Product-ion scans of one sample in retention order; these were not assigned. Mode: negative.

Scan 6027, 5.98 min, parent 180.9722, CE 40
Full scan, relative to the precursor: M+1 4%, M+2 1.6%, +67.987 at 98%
{"mz": [68.9946, 92.9187, 92.9936, 94.9925, 104.9942, 112.9844, 116.9944, 124.0154, 130.9912, 132.9896, 136.9087, 136.9825, 140.9947, 152.9953, 153.0550, 160.9847, 161.0011],
 "rel": [12, 6, 4, 3, 4, 100, 2, 4, 2, 13, 3, 5, 15, 3, 2, 8, 22]}

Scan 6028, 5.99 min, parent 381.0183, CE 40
{"mz": [78.9576, 116.9946, 128.9952, 140.9947, 152.9953, 173.0013, 178.9919, 188.9962, 190.9930, 191.0102, 193.0082, 204.9899, 206.9867, 209.0025, 210.9991, 213.0135, 216.9881, 217.0101, 220.9963, 221.0228, 226.9919, 228.9879, 236.9945, 247.0007, 248.9942, 252.9901, 256.9797, 257.0089, 264.9899, 276.9870, 292.9837, 296.9922, 300.9895, 320.9859, 340.9907, 361.0051],
 "rel": [30, 41, 30, 47, 46, 72, 48, 47, 60, 23, 80, 27, 29, 30, 29, 53, 61, 28, 49, 28, 28, 91, 63, 24, 30, 48, 100, 26, 33, 68, 29, 28, 30, 24, 52, 51]}

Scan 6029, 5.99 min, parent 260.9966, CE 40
{"mz": [68.9945, 90.9323, 92.9946, 99.9247, 104.9947, 115.9194, 116.9945, 120.0524, 128.9947, 134.9863, 144.9895, 146.9225, 146.9865, 151.0002, 152.9949, 154.9916, 164.9958, 166.9920, 170.9868, 172.9848, 173.0014, 176.9957, 180.9897, 192.9895, 194.9865, 200.9973, 204.9891, 212.9956, 216.9889, 220.0227, 220.9838, 221.0035, 232.9836, 240.9895, 241.0104, 260.9976],
 "rel": [13, 35, 19, 18, 24, 21, 22, 10, 18, 12, 13, 16, 34, 11, 20, 90, 11, 15, 15, 10, 25, 12, 16, 26, 17, 37, 14, 15, 12, 19, 77, 44, 22, 96, 27, 100]}

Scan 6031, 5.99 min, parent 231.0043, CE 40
{"mz": [68.9945, 92.9944, 94.9927, 99.0038, 99.9243, 104.9944, 116.9270, 116.9945, 118.9914, 130.9913, 132.9895, 140.9945, 142.9918, 143.0104, 144.9895, 147.0053, 150.9985, 154.9914, 161.0011, 163.0003, 164.9950, 166.9915, 170.9868, 171.0051, 181.0072, 182.9869, 183.0048, 187.0180, 190.9921, 200.8577, 202.9932, 210.9807, 210.9986, 219.1517, 219.1774, 231.0057],
 "rel": [8, 7, 5, 3, 8, 4, 4, 44, 4, 11, 3, 27, 6, 5, 9, 5, 4, 10, 4, 4, 5, 6, 6, 9, 3, 42, 5, 3, 100, 3, 8, 39, 72, 4, 12, 70]}

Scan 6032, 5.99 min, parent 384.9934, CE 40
{"mz": [92.9948, 112.9844, 116.9946, 137.0243, 152.9958, 166.9918, 173.0013, 180.9726, 180.9898, 182.9865, 190.9926, 193.0083, 194.9873, 200.9963, 202.9925, 204.9888, 211.0001, 213.0150, 214.9929, 216.9893, 217.1449, 221.0033, 228.9884, 232.9838, 236.9957, 240.9873, 248.9597, 252.9899, 256.9827, 260.9967, 276.9888, 281.0009, 304.9840, 344.9873, 364.9910, 384.9987],
 "rel": [9, 100, 11, 6, 7, 10, 13, 10, 6, 7, 8, 8, 7, 10, 7, 7, 6, 6, 6, 20, 10, 13, 7, 8, 10, 27, 16, 7, 6, 6, 7, 7, 8, 11, 9, 22]}

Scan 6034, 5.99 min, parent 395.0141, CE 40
{"mz": [92.9948, 102.9475, 128.9948, 146.9373, 164.9951, 166.9934, 178.9919, 180.9910, 183.0054, 185.0020, 187.0169, 190.9272, 190.9925, 198.9986, 200.9966, 202.9924, 206.9866, 210.9998, 219.0448, 222.9985, 226.9932, 227.2015, 230.9867, 231.0078, 238.9919, 240.9893, 250.9926, 266.9864, 268.9834, 271.0004, 294.9811, 314.9905, 334.9882, 354.9850, 374.9951, 395.0095],
 "rel": [21, 57, 25, 53, 22, 19, 35, 21, 27, 19, 30, 58, 37, 22, 19, 75, 25, 25, 33, 43, 35, 82, 40, 28, 31, 35, 77, 21, 24, 45, 24, 33, 35, 37, 56, 100]}

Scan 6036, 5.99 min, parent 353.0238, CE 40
{"mz": [92.9946, 96.9587, 102.9477, 111.0053, 116.9947, 128.9954, 135.0051, 140.9949, 146.9373, 152.9953, 154.9913, 155.0115, 161.0015, 170.9866, 174.8776, 178.9919, 181.0074, 182.9868, 188.9961, 190.9277, 204.9891, 209.0024, 216.9888, 218.8673, 220.9837, 228.9891, 229.0098, 248.9944, 264.9884, 266.9861, 269.0028, 284.9767, 292.9790, 312.9883, 332.9891, 353.0194],
 "rel": [34, 29, 73, 21, 24, 34, 27, 31, 53, 30, 30, 28, 33, 27, 19, 42, 21, 34, 45, 35, 43, 39, 37, 24, 19, 99, 23, 54, 41, 24, 25, 24, 37, 35, 33, 100]}

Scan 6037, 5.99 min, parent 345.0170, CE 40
{"mz": [68.9945, 92.9943, 116.9271, 116.9946, 128.9948, 130.9920, 140.9944, 152.9955, 168.9905, 170.9872, 173.0013, 176.9962, 178.9928, 180.9908, 188.9965, 190.9920, 192.9889, 193.0071, 194.9871, 197.0025, 200.9965, 216.9902, 218.9867, 221.0030, 228.9881, 236.9964, 238.9935, 240.9891, 241.0114, 256.9816, 261.0181, 264.9910, 276.9916, 284.9799, 304.9868, 324.9894],
 "rel": [25, 24, 27, 31, 45, 22, 23, 36, 33, 38, 55, 40, 45, 24, 32, 57, 41, 23, 22, 40, 65, 41, 50, 63, 91, 31, 35, 43, 24, 96, 23, 51, 40, 94, 72, 100]}

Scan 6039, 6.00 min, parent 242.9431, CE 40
{"mz": [68.9943, 78.9985, 92.9944, 112.9838, 116.9266, 116.9945, 118.9649, 128.9950, 130.9908, 132.9893, 135.0037, 146.9601, 152.9950, 154.9910, 155.0089, 156.9890, 159.0042, 160.9751, 162.9995, 166.9912, 173.0021, 173.0213, 174.9552, 174.9993, 175.0968, 178.9909, 182.9857, 183.0047, 194.9873, 195.0056, 202.9912, 203.0116, 214.9918, 222.9802, 222.9983, 223.0190],
 "rel": [6, 4, 23, 4, 3, 20, 19, 21, 5, 4, 4, 83, 3, 8, 4, 7, 3, 3, 3, 16, 3, 3, 100, 3, 12, 6, 19, 8, 33, 5, 42, 7, 8, 27, 26, 4]}

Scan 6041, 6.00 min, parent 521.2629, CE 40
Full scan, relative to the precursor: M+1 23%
{"mz": [57.9176, 78.9579, 112.9842, 117.9935, 125.0958, 127.1120, 134.8685, 137.0958, 140.0098, 169.1236, 171.1022, 180.9724, 196.0371, 214.0473, 235.2054, 248.9585, 263.2010, 279.1965, 284.9980, 288.9874, 289.1790, 306.2053, 307.1915, 324.2177, 354.7388, 521.2625],
 "rel": [5, 32, 24, 2, 5, 2, 3, 5, 8, 3, 3, 3, 12, 5, 4, 8, 14, 19, 3, 3, 3, 3, 15, 92, 3, 100]}

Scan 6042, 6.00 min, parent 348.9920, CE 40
{"mz": [92.9944, 111.0050, 128.9949, 140.9945, 152.9955, 156.9892, 161.0009, 166.9914, 173.0018, 176.9960, 178.9922, 181.0072, 185.0012, 194.9869, 197.0021, 198.9989, 200.9959, 202.9914, 204.9902, 205.0096, 212.9965, 214.9927, 216.9893, 224.9938, 228.9904, 240.9882, 244.9807, 264.9850, 268.9419, 268.9802, 284.9723, 288.9890, 302.9836, 308.9991, 328.9918, 348.9966],
 "rel": [21, 14, 24, 20, 16, 21, 24, 15, 19, 38, 47, 31, 23, 28, 27, 15, 15, 15, 28, 32, 16, 17, 53, 40, 15, 59, 54, 31, 16, 39, 100, 39, 36, 36, 33, 82]}

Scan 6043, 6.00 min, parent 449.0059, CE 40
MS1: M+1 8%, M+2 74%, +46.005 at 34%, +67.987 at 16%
{"mz": [60.9859, 67.0660, 78.9580, 92.9943, 116.9278, 116.9952, 131.0468, 137.0236, 140.9946, 178.9934, 187.9581, 190.9926, 194.9878, 197.0035, 206.9875, 211.0002, 216.9899, 218.9870, 228.9882, 238.9929, 240.9886, 256.9849, 260.9965, 264.9895, 276.9883, 281.0033, 284.9794, 304.9873, 312.9886, 315.9179, 324.9905, 365.0045, 372.9161, 408.9960, 429.0087, 430.9967],
 "rel": [18, 18, 20, 23, 22, 28, 18, 31, 23, 18, 19, 33, 24, 32, 19, 25, 20, 36, 29, 18, 100, 56, 43, 28, 26, 39, 36, 27, 22, 18, 40, 27, 20, 21, 22, 23]}

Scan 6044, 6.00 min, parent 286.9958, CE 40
{"mz": [68.9945, 92.9941, 104.9945, 108.9893, 116.9944, 128.9950, 130.9916, 132.9895, 140.9947, 143.0107, 152.9952, 154.9916, 163.0168, 170.9867, 178.9920, 180.9900, 182.9867, 188.9968, 190.9925, 192.9891, 197.0027, 198.9993, 202.9927, 206.9868, 207.0069, 216.9889, 218.9863, 220.9833, 221.0968, 222.9994, 226.9931, 238.9917, 247.0018, 266.9839, 270.9421, 286.9955],
 "rel": [9, 11, 7, 15, 29, 7, 8, 7, 22, 6, 8, 32, 11, 12, 47, 6, 33, 6, 16, 9, 7, 20, 27, 41, 12, 34, 28, 11, 10, 19, 54, 12, 40, 100, 11, 72]}

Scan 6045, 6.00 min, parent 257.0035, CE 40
{"mz": [59.0128, 92.9942, 104.9940, 108.9892, 116.9274, 116.9945, 140.9948, 142.9911, 152.9956, 161.0007, 166.9919, 168.9895, 169.0060, 170.9870, 173.0014, 176.9954, 178.9915, 180.9889, 188.9962, 189.1122, 190.9926, 192.9883, 193.0079, 196.9864, 197.0022, 197.0207, 206.9865, 208.9821, 209.0023, 212.1650, 216.9891, 221.0835, 225.0077, 228.9891, 236.9961, 239.1280],
 "rel": [4, 10, 3, 3, 24, 3, 15, 9, 7, 7, 7, 8, 3, 11, 5, 8, 4, 4, 18, 4, 10, 13, 4, 8, 9, 3, 3, 3, 10, 5, 100, 3, 3, 15, 50, 3]}

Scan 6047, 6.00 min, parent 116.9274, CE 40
{"mz": [99.9246, 100.9247, 116.9277],
 "rel": [17, 2, 100]}

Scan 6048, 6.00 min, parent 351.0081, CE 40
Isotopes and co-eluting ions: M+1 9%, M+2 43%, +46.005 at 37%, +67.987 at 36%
{"mz": [68.9941, 92.9948, 108.9898, 116.9953, 128.9955, 140.9948, 154.9915, 156.9901, 166.9925, 167.0108, 176.9954, 178.9918, 187.0175, 194.9870, 197.0027, 198.9984, 202.9932, 206.9868, 207.0235, 214.9936, 216.9895, 219.0063, 226.9930, 240.9890, 242.9877, 244.9835, 246.9994, 262.9942, 264.9893, 267.0099, 286.9729, 287.0150, 290.9839, 302.9888, 310.9940, 330.9903],
 "rel": [8, 14, 8, 11, 13, 31, 12, 9, 11, 13, 10, 89, 18, 10, 15, 39, 9, 80, 8, 14, 22, 8, 83, 8, 11, 17, 100, 14, 8, 37, 12, 17, 22, 12, 18, 20]}

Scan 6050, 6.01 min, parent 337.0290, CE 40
{"mz": [68.9948, 92.9945, 116.9945, 130.9918, 140.9954, 152.9948, 154.9921, 166.9916, 173.0011, 178.9923, 182.9871, 185.0022, 186.9974, 188.9967, 190.9926, 193.0074, 202.9927, 204.9888, 213.0146, 220.9680, 228.9897, 232.9832, 233.0233, 236.9977, 240.9894, 248.9972, 252.9910, 253.0277, 256.9814, 268.9818, 272.9962, 276.9911, 294.1833, 296.9951, 316.9883, 337.0288],
 "rel": [13, 19, 38, 12, 12, 19, 15, 37, 53, 11, 15, 11, 19, 19, 16, 65, 12, 62, 49, 18, 31, 100, 23, 13, 16, 12, 56, 12, 37, 23, 24, 27, 14, 23, 31, 24]}

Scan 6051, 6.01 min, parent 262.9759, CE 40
{"mz": [92.9277, 92.9946, 100.9245, 108.9893, 111.0041, 116.9946, 128.9946, 132.9897, 137.0231, 148.9177, 149.0010, 154.9919, 156.9897, 159.0051, 162.9987, 166.9919, 173.0020, 174.9992, 176.9959, 178.9919, 179.0120, 182.9871, 183.0059, 186.9984, 194.9869, 195.0648, 198.9984, 202.9923, 214.9926, 215.0130, 218.9857, 219.7891, 222.9810, 222.9991, 242.9840, 243.0085],
 "rel": [6, 8, 4, 4, 3, 9, 24, 6, 3, 4, 4, 5, 17, 5, 3, 21, 5, 5, 6, 15, 8, 4, 5, 5, 53, 5, 7, 47, 21, 3, 66, 10, 36, 45, 100, 19]}

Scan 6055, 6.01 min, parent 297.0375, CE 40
{"mz": [93.0334, 116.9946, 137.0234, 138.0266, 140.9945, 169.0076, 178.9921, 188.9959, 190.9919, 193.0083, 209.0030, 216.9903, 218.0462, 228.9885, 236.9957, 248.9969, 256.9821, 276.9882, 297.0367],
 "rel": [41, 3, 100, 3, 3, 2, 2, 4, 5, 2, 3, 4, 7, 14, 5, 4, 19, 15, 4]}

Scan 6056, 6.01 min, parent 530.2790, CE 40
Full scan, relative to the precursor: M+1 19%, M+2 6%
{"mz": [58.9194, 78.8793, 78.9579, 79.9561, 80.9639, 106.9794, 112.8474, 124.0058, 137.0226, 151.8833, 197.9453, 217.9771, 218.0144, 218.0528, 218.0942, 218.1244, 224.8110, 224.8322, 444.4383, 512.2695, 530.2790],
 "rel": [3, 1, 1, 7, 2, 3, 1, 5, 1, 1, 1, 1, 2, 3, 1, 1, 1, 1, 1, 1, 100]}

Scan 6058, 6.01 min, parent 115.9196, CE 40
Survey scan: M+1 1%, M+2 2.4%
{"mz": [99.9247, 100.9250, 115.9198],
 "rel": [55, 2, 100]}

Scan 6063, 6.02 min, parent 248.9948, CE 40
{"mz": [68.9942, 92.9946, 108.9898, 112.9844, 116.9945, 132.9899, 140.9946, 154.9913, 160.9854, 161.0017, 164.9965, 168.9904, 178.9918, 180.9727, 180.9911, 181.0086, 182.9866, 188.9965, 198.9991, 200.9967, 205.0082, 209.0038, 220.0678, 220.0939, 220.9849, 228.9887, 248.9980],
 "rel": [2, 3, 2, 100, 15, 3, 5, 6, 2, 6, 5, 3, 11, 2, 4, 3, 10, 11, 4, 5, 3, 10, 2, 2, 3, 68, 61]}

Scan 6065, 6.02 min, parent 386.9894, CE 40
{"mz": [92.9948, 108.9896, 116.9946, 128.9956, 146.9874, 166.9918, 178.9931, 190.9917, 192.9896, 193.0080, 202.9919, 204.9885, 214.9934, 216.9891, 222.9985, 232.9834, 234.9998, 236.9959, 238.9925, 240.9899, 243.0053, 250.9924, 254.9867, 263.0124, 266.9900, 278.9909, 282.9815, 283.0179, 286.9944, 302.9880, 303.0233, 307.0001, 327.0007, 346.9807, 366.9807, 367.0150],
 "rel": [9, 6, 8, 7, 6, 16, 7, 9, 7, 7, 66, 7, 9, 48, 100, 6, 8, 10, 9, 13, 69, 7, 16, 55, 13, 7, 47, 22, 10, 18, 10, 9, 12, 6, 7, 13]}

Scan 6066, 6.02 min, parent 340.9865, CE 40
{"mz": [92.9944, 93.0333, 116.9272, 128.9952, 137.0234, 140.9946, 164.9952, 166.9921, 176.9984, 178.9928, 185.0015, 186.9989, 188.9960, 192.9898, 194.9872, 204.9902, 205.0106, 212.9958, 214.9929, 216.9639, 216.9889, 232.9833, 233.0045, 236.9953, 240.9901, 252.9881, 254.9859, 257.0029, 260.9782, 261.0026, 272.9946, 280.9814, 292.9823, 298.9428, 300.9893, 320.9957],
 "rel": [4, 9, 3, 3, 36, 4, 3, 8, 2, 3, 3, 3, 2, 3, 3, 3, 8, 5, 4, 3, 100, 4, 3, 74, 5, 15, 8, 23, 5, 2, 3, 14, 2, 3, 17, 13]}

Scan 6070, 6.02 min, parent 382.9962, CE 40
{"mz": [92.9944, 116.9944, 128.9954, 137.0234, 140.9947, 152.9949, 166.9923, 173.0011, 178.9924, 179.0336, 190.9919, 193.0066, 196.1333, 199.0180, 210.9980, 214.1435, 214.9926, 216.9898, 218.9869, 220.7601, 226.9906, 228.9892, 231.0051, 238.9932, 246.9991, 256.9827, 258.9999, 266.9848, 279.0082, 299.0167, 302.9890, 319.0171, 322.9946, 342.9953, 362.9982, 382.9944],
 "rel": [12, 14, 10, 16, 15, 11, 11, 9, 10, 9, 76, 9, 17, 9, 40, 11, 9, 13, 66, 22, 10, 13, 20, 100, 12, 21, 67, 11, 49, 26, 17, 12, 17, 18, 20, 78]}

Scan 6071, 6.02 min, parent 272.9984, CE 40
{"mz": [59.0123, 68.9942, 92.9944, 93.0334, 116.9947, 128.9946, 137.0233, 140.9946, 142.9917, 149.0008, 154.9905, 156.9885, 164.9949, 166.9917, 169.0075, 176.9952, 178.9903, 180.9885, 182.9854, 185.0000, 186.9971, 188.9950, 189.0124, 192.9911, 204.9877, 205.0089, 206.9857, 208.9817, 212.9970, 216.9887, 218.9570, 224.9958, 232.9819, 233.0031, 244.9828, 252.9871],
 "rel": [4, 4, 15, 28, 17, 11, 100, 9, 13, 11, 6, 4, 8, 26, 24, 6, 6, 9, 4, 13, 6, 4, 16, 7, 31, 21, 5, 13, 20, 8, 9, 8, 68, 13, 7, 52]}

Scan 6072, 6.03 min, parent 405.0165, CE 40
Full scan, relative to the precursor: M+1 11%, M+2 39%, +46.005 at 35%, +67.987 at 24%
{"mz": [92.9949, 137.0237, 166.9923, 185.0022, 190.9925, 200.8809, 200.9968, 204.9889, 212.9959, 216.9893, 218.9875, 220.8485, 228.9891, 232.9814, 233.0031, 238.9942, 240.9889, 241.0162, 252.9894, 254.9869, 256.9803, 260.9956, 261.0247, 268.9839, 276.9914, 281.0031, 284.9770, 301.0102, 304.9864, 318.9824, 321.0176, 324.9933, 344.9963, 364.9987, 385.0112, 405.0146],
 "rel": [7, 5, 5, 5, 13, 6, 5, 7, 5, 7, 5, 16, 5, 5, 7, 6, 100, 5, 8, 9, 5, 62, 5, 6, 9, 48, 5, 26, 9, 5, 7, 11, 12, 9, 13, 28]}

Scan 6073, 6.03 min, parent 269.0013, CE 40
{"mz": [68.9945, 92.9947, 108.9893, 116.9946, 126.0011, 132.9898, 140.9945, 152.9950, 154.9914, 161.0008, 164.9958, 170.9864, 172.8849, 173.0007, 178.9918, 180.9893, 181.0081, 182.9865, 185.0017, 188.9964, 198.9984, 200.8801, 200.9967, 202.9921, 204.9884, 205.0090, 207.1025, 208.9850, 209.0026, 220.9836, 221.0032, 225.1493, 228.9885, 240.9890, 248.9978, 249.0228],
 "rel": [3, 4, 5, 21, 5, 7, 7, 7, 16, 8, 8, 6, 8, 4, 13, 10, 3, 19, 4, 13, 5, 11, 9, 3, 9, 3, 5, 3, 11, 11, 4, 16, 100, 13, 70, 3]}

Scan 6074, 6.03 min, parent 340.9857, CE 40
{"mz": [86.9852, 92.9946, 93.0333, 116.9943, 128.9949, 137.0234, 140.9946, 166.9917, 178.9915, 185.0008, 188.9956, 193.0080, 194.9864, 204.9898, 205.0123, 206.9865, 212.9964, 214.9915, 216.9647, 216.9889, 217.9911, 224.9975, 228.9893, 232.9837, 233.0052, 236.9953, 240.9900, 244.9821, 252.9880, 254.9865, 257.0027, 260.9762, 272.9943, 280.9804, 300.9897, 320.9969],
 "rel": [2, 3, 9, 4, 3, 35, 3, 8, 3, 3, 3, 2, 3, 3, 6, 3, 4, 4, 3, 100, 3, 3, 4, 4, 3, 70, 5, 3, 14, 6, 22, 3, 3, 14, 16, 14]}

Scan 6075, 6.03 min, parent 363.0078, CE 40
{"mz": [99.9245, 116.9944, 140.9945, 155.0104, 158.9768, 159.0051, 166.9920, 171.0059, 175.0163, 178.9919, 179.0096, 190.9926, 194.9866, 199.0002, 206.9869, 210.9980, 214.9925, 216.9906, 218.9867, 226.9927, 228.9891, 231.0064, 234.9991, 238.9919, 254.9878, 256.9819, 258.9991, 262.9930, 266.9866, 274.9937, 279.0053, 282.9982, 294.9810, 302.9893, 322.9862, 342.9884],
 "rel": [19, 26, 26, 20, 23, 73, 21, 17, 17, 33, 17, 74, 19, 19, 27, 32, 37, 26, 65, 100, 26, 18, 22, 76, 23, 42, 40, 19, 26, 25, 30, 33, 29, 56, 37, 43]}

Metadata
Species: Edwardsiella tarda
Acquired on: Agilent 6470A
Run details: time: 5 h; medium: M9 minimal medium; material: Bacterial cells; strain: ATCC 15947; treatment: exogenous L-arginine; sample source: Wild-type
Data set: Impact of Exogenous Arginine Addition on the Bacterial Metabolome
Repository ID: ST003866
